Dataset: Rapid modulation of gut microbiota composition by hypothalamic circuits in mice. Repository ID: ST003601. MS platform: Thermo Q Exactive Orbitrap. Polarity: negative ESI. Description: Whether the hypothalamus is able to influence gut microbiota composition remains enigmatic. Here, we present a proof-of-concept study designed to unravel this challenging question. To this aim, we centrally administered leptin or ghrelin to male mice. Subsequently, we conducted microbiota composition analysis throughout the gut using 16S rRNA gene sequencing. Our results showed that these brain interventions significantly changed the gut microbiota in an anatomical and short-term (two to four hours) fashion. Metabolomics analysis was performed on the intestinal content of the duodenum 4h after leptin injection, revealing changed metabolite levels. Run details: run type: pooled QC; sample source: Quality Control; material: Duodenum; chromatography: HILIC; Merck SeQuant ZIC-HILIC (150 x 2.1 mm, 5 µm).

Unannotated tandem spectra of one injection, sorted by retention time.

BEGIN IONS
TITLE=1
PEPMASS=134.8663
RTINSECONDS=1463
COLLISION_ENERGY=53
65.0148 469
66.0098 92
89.0254 253
92.0263 999
134.8670 536
END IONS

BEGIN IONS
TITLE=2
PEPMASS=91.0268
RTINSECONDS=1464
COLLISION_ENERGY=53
51.5393 723
89.5202 999
END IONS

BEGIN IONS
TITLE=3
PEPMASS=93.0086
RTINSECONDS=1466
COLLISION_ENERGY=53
55.4433 882
56.6008 964
58.6381 999
72.0570 824
72.5657 813
73.8384 931
88.1724 916
END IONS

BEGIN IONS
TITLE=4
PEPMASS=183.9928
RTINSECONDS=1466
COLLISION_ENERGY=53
57.9758 243
68.9960 999
69.9993 684
112.9872 102
113.9902 240
END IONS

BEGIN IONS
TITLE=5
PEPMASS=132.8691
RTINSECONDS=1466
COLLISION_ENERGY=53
58.2896 141
68.9959 615
86.5030 150
87.2409 165
97.3781 139
113.1050 188
132.8693 999
END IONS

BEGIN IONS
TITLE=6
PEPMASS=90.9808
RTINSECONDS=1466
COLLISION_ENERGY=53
53.0372 995
54.8069 919
61.8695 899
79.6275 999
END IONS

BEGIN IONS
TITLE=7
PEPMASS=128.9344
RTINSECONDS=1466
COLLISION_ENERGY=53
84.9442 999
91.9928 339
95.9908 263
97.0495 287
END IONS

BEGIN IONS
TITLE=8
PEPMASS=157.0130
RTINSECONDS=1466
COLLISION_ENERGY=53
52.9849 322
57.6293 334
61.4748 348
67.4615 302
89.0252 999
89.7074 335
91.9905 430
100.8428 361
109.8082 358
147.3313 354
END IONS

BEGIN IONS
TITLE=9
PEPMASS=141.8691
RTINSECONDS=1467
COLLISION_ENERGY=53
68.9526 414
91.9909 999
END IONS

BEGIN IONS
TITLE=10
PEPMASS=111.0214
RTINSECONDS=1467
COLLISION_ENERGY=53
52.3560 777
61.4310 702
63.5033 853
64.3483 766
64.4242 762
66.6343 761
72.4252 999
82.6553 831
91.1568 721
111.0219 900
END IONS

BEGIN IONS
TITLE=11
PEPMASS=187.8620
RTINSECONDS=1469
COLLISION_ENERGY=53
61.9884 999
141.8696 581
159.8802 416
187.8621 64
END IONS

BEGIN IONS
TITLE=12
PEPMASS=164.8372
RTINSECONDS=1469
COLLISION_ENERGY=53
71.0867 107
78.9597 147
91.9918 237
117.1082 101
163.0038 106
164.8375 999
END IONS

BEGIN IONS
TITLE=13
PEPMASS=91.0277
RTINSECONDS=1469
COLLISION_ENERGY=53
53.5989 747
69.9373 899
72.4804 999
END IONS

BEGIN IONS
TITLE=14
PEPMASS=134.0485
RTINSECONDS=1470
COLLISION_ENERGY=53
51.0544 125
97.9209 162
107.0376 410
134.0490 999
END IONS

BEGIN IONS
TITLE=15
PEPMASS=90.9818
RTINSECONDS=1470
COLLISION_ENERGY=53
58.1859 999
64.2549 902
65.9184 981
81.2736 971
END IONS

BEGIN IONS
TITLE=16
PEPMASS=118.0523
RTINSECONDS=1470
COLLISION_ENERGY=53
51.5002 543
53.3300 561
66.1913 585
67.2694 666
74.0254 999
91.9932 908
100.2761 677
102.9787 587
END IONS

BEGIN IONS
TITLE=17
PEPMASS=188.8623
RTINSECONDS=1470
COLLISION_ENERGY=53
61.9884 999
65.0847 95
68.8914 83
91.9940 96
124.8932 220
142.8698 173
160.8807 152
169.9434 109
188.8636 112
END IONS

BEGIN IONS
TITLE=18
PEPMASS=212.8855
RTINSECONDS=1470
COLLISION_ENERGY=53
56.0485 89
61.9885 850
73.0471 118
78.0283 116
91.9913 227
93.9730 137
120.9004 999
156.8466 106
186.1710 121
END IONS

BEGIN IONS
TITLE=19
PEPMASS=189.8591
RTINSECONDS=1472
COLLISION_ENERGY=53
61.9884 999
143.8667 579
161.8773 378
189.8600 68
END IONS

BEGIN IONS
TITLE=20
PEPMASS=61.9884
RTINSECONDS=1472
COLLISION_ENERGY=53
61.9884 999
END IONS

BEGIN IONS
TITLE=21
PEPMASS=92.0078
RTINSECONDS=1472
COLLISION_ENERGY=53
68.2477 999
79.2809 874
82.5692 941
83.3022 960
END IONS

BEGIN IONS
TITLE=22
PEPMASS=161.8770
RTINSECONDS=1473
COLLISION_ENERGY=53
56.2821 172
73.5958 179
96.1695 198
122.1755 201
132.6166 187
143.8663 999
161.8770 752
END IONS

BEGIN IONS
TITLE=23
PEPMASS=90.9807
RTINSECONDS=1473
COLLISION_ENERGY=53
56.3525 983
58.7666 940
59.7384 898
64.1709 961
88.0845 999
END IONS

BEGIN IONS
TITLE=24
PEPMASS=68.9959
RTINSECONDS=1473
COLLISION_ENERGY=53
60.5873 998
60.8410 928
61.7811 999
END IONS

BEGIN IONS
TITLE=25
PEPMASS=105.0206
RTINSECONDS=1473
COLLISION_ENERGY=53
52.5558 73
52.8395 70
52.9095 76
58.8015 87
59.0139 999
78.7608 83
80.4593 104
81.8290 97
91.9926 237
END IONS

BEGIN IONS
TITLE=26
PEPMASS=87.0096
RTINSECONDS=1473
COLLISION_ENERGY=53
54.6826 665
55.8555 698
64.5095 833
83.2380 999
END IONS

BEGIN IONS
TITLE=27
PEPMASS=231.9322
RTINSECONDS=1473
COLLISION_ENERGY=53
57.0109 66
61.9228 73
61.9883 999
79.0896 74
91.9907 148
99.9268 107
133.1613 85
END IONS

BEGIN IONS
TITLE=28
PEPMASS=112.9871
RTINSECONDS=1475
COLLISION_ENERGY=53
68.9960 999
END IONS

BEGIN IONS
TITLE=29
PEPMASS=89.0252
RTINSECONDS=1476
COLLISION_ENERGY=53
55.9586 23
71.0141 29
87.0090 23
89.0252 999
END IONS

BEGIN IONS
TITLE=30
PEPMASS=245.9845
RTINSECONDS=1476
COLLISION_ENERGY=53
61.9885 999
END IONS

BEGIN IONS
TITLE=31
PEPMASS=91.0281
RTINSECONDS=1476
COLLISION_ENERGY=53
50.6236 907
51.7970 827
61.9968 864
63.6893 873
81.0353 999
END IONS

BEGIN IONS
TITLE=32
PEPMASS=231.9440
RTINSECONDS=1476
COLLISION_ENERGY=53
52.8932 71
61.9883 999
99.9269 161
205.8010 90
END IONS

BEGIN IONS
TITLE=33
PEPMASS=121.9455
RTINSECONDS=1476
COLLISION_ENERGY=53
59.9289 90
61.9884 999
75.9023 93
91.9895 132
94.0308 160
END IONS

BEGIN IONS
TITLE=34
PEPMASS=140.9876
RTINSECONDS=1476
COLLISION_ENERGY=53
50.6695 691
54.1837 623
65.5388 702
67.3981 692
91.9904 999
END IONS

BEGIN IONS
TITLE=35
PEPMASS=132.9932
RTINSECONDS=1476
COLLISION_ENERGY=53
56.0433 152
68.9959 999
90.0071 197
END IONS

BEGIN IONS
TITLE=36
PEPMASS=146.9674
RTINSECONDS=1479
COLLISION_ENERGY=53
61.9884 999
END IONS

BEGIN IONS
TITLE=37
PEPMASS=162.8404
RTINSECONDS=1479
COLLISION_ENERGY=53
61.9884 189
62.9423 30
90.0831 30
91.9919 74
162.8406 999
END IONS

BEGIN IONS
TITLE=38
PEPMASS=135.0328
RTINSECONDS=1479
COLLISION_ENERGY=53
65.0145 361
66.0100 192
89.0253 234
92.0263 999
135.0327 637
END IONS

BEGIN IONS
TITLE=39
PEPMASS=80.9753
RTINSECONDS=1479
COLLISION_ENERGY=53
71.8063 853
77.3461 999
END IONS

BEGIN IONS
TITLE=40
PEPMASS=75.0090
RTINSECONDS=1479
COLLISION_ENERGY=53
59.6365 110
75.0092 999
END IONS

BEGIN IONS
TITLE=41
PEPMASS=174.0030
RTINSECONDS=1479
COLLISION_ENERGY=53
61.9884 999
68.8915 124
128.9862 124
163.1636 134
END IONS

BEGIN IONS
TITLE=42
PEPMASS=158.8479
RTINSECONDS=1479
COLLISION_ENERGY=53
60.0767 627
64.0082 779
114.9506 832
135.1221 765
158.8487 999
END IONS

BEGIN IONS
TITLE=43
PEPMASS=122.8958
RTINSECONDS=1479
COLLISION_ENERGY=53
62.3267 686
62.8251 679
64.4473 621
75.5248 758
88.7654 771
91.9892 999
91.9939 951
END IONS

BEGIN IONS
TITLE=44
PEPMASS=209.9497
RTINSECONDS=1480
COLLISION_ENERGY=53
61.9884 999
70.0106 85
70.8819 85
89.9261 102
91.9932 109
148.0850 100
183.1246 89
END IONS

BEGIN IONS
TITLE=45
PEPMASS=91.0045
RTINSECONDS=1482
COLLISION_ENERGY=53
55.0687 760
56.0729 759
61.9465 809
63.0361 897
70.8896 786
75.0518 999
79.0990 836
81.9515 914
83.1192 740
84.9520 755
END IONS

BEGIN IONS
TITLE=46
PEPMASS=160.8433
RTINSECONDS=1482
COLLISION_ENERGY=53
91.9930 37
101.9524 31
121.1404 33
144.0299 33
160.8436 999
END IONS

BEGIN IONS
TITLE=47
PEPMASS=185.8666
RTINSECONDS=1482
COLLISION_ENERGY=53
56.9040 70
61.9883 999
94.0136 88
134.9953 82
139.8744 785
157.8852 363
185.8667 152
END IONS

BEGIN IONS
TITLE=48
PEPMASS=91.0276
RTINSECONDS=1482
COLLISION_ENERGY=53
50.9738 796
54.6489 799
64.8117 906
78.7783 999
END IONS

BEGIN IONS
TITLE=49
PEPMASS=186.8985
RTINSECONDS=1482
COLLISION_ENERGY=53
61.9884 999
91.9891 62
122.8957 381
186.8984 48
END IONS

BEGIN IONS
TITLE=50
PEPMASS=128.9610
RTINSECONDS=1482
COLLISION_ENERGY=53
50.5348 192
59.2552 185
60.2206 220
77.7718 195
84.9439 999
117.6134 196
END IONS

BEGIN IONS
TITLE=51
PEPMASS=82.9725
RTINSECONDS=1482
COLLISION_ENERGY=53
63.9501 999
68.4122 856
END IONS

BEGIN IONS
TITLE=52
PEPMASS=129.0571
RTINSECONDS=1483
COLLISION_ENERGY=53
61.8391 188
61.9885 211
62.2798 213
65.3440 261
67.4999 208
84.9439 999
109.5530 228
123.0368 225
125.6263 230
END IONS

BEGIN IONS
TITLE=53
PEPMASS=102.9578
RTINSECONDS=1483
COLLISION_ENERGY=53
50.1193 621
51.5684 664
60.0622 804
75.6701 795
77.2756 811
91.9908 999
95.0225 813
END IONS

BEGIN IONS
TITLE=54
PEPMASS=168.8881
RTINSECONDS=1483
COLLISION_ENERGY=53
61.0876 429
79.0823 458
91.9916 999
121.8760 527
122.8958 768
END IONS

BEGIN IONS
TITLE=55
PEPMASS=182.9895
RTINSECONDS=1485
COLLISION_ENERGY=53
68.9959 999
112.9872 242
END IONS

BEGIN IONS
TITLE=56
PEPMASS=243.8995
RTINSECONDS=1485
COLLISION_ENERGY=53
61.9884 999
END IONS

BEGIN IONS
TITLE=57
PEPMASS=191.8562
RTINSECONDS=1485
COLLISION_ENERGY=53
61.9884 999
63.9926 54
119.0681 52
145.8636 461
163.8742 360
191.8561 63
END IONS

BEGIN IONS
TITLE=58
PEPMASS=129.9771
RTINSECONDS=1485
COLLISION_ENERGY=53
61.9884 999
END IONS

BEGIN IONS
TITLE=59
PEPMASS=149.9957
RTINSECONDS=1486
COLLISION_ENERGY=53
52.9098 666
91.9930 929
96.1177 744
139.1803 999
END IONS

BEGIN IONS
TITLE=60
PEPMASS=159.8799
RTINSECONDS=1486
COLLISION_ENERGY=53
61.9884 644
91.9929 117
141.8693 999
159.8804 639
END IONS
